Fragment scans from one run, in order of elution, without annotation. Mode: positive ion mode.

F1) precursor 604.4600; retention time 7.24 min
|mz|RelativeIntensity (%)|
|:---|:---|
|586.446|35|
|585.443|100|
|568.436|5|
|567.433|15|
|433.321|5|
|415.314|8|
|414.309|6|
|401.297|8|
|400.292|5|
|363.244|12|
|362.241|13|
|361.234|7|
|349.228|9|
|348.225|10|
|335.249|10|
|334.246|13|
|333.241|9|
|321.233|5|
|320.230|7|
|265.170|5|
|264.168|12|
|263.164|9|

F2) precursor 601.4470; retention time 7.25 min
|mz|RelativeIntensity (%)|
|:---|:---|
|584.441|23|
|583.437|100|
|566.433|4|
|565.428|15|
|547.413|4|
|431.317|6|
|415.284|8|
|413.305|16|
|399.291|11|
|377.269|6|
|363.254|5|
|361.238|24|
|359.220|5|
|347.223|19|
|333.243|19|
|331.227|4|
|319.228|12|
|263.165|15|

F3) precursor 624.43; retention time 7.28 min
|mz|RelativeIntensity (%)|
|:---|:---|
|624.432|100|
|64.479|4|

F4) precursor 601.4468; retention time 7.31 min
|mz|RelativeIntensity (%)|
|:---|:---|
|584.440|27|
|583.437|100|
|566.429|6|
|565.426|22|
|547.415|6|
|418.303|5|
|417.300|25|
|401.269|10|
|400.293|14|
|399.290|88|
|363.254|7|
|362.241|8|
|361.238|52|
|359.222|15|
|348.226|5|
|347.222|36|
|333.243|25|
|331.227|19|
|319.227|18|
|81.071|5|
|67.055|5|
|64.097|5|

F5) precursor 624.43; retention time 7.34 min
|mz|RelativeIntensity (%)|
|:---|:---|
|624.433|100|
|64.448|6|

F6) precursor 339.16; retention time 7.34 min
|mz|RelativeIntensity (%)|
|:---|:---|
|227.037|24|
|213.023|13|
|205.017|22|
|201.022|24|
|191.001|100|
|189.006|20|
|187.006|52|
|185.025|14|
|184.991|18|
|183.048|14|
|181.032|14|
|176.986|69|
|174.990|15|
|173.027|19|
|172.991|49|
|171.012|23|
|169.032|22|
|167.017|17|
|159.012|23|
|155.017|17|
|144.996|21|
|132.996|18|

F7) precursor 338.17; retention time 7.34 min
|mz|RelativeIntensity (%)|
|:---|:---|
|225.042|24|
|203.022|22|
|199.027|23|
|191.001|43|
|189.006|100|
|187.007|24|
|185.011|51|
|182.996|16|
|179.037|16|
|176.986|25|
|174.990|64|
|172.991|21|
|171.032|19|
|170.996|48|
|169.016|23|
|167.037|21|
|165.021|21|
|157.016|24|
|155.000|17|
|153.021|17|
|143.000|19|
|131.001|20|

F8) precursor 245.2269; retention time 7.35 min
|mz|RelativeIntensity (%)|
|:---|:---|
|245.227|100|
|189.164|34|
|175.148|51|
|163.148|33|
|161.133|62|
|149.133|33|
|147.117|69|
|135.117|35|
|133.102|84|
|123.117|23|
|121.102|56|
|119.086|60|
|109.102|41|
|107.086|36|
|105.070|44|
|95.086|58|
|93.070|40|
|91.055|30|
|81.071|56|
|69.071|21|
|67.055|29|
|57.071|21|

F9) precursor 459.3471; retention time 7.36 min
|mz|RelativeIntensity (%)|
|:---|:---|
|275.128|42|
|233.154|65|
|215.143|34|
|191.179|27|
|187.148|36|
|173.133|43|
|161.133|41|
|159.117|35|
|149.132|29|
|147.117|34|
|137.133|38|
|135.117|39|
|133.101|61|
|123.117|56|
|121.101|63|
|119.086|39|
|109.101|84|
|107.086|44|
|97.065|26|
|95.086|100|
|81.070|53|
|69.071|41|

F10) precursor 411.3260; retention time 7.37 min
|mz|RelativeIntensity (%)|
|:---|:---|
|411.325|27|
|299.237|25|
|201.164|23|
|175.148|39|
|163.148|15|
|161.133|20|
|159.117|20|
|149.133|18|
|147.117|21|
|145.101|15|
|135.117|24|
|133.102|44|
|123.117|21|
|121.102|46|
|119.086|21|
|109.102|40|
|107.086|43|
|95.086|48|
|93.070|22|
|81.071|100|
|69.071|23|
|64.094|17|

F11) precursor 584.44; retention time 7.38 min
|mz|RelativeIntensity (%)|
|:---|:---|
|584.442|17|
|566.431|11|
|565.428|16|
|418.305|12|
|417.302|29|
|402.314|10|
|401.310|25|
|400.295|13|
|399.291|32|
|390.274|12|
|389.270|35|
|362.242|36|
|361.239|100|
|334.247|14|
|333.244|43|
|165.091|5|
|95.086|7|
|89.061|9|
|81.071|10|
|69.071|4|
|67.055|7|
|55.055|5|

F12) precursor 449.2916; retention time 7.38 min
|mz|RelativeIntensity (%)|
|:---|:---|
|379.287|4|
|362.277|16|
|361.276|100|
|333.281|4|
|189.056|5|
|165.056|11|
|153.055|4|
|137.061|5|
|123.118|5|
|121.102|4|
|111.118|5|
|109.102|13|
|109.066|4|
|97.102|12|
|95.087|15|
|83.087|14|
|81.071|11|
|71.087|5|
|69.071|16|
|64.093|4|
|57.071|10|
|55.055|7|

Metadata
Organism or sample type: Euphorbiaceae
MS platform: Q-Exactive Plus
Preparation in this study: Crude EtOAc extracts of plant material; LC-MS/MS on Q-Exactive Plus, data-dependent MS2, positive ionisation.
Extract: ethyl acetate
Material: plant crude extract
Method: Q-Exactive Plus, ddMS2, positive mode
Setting: New Caledonia
Study: New Caledonian Euphorbiaceae part2
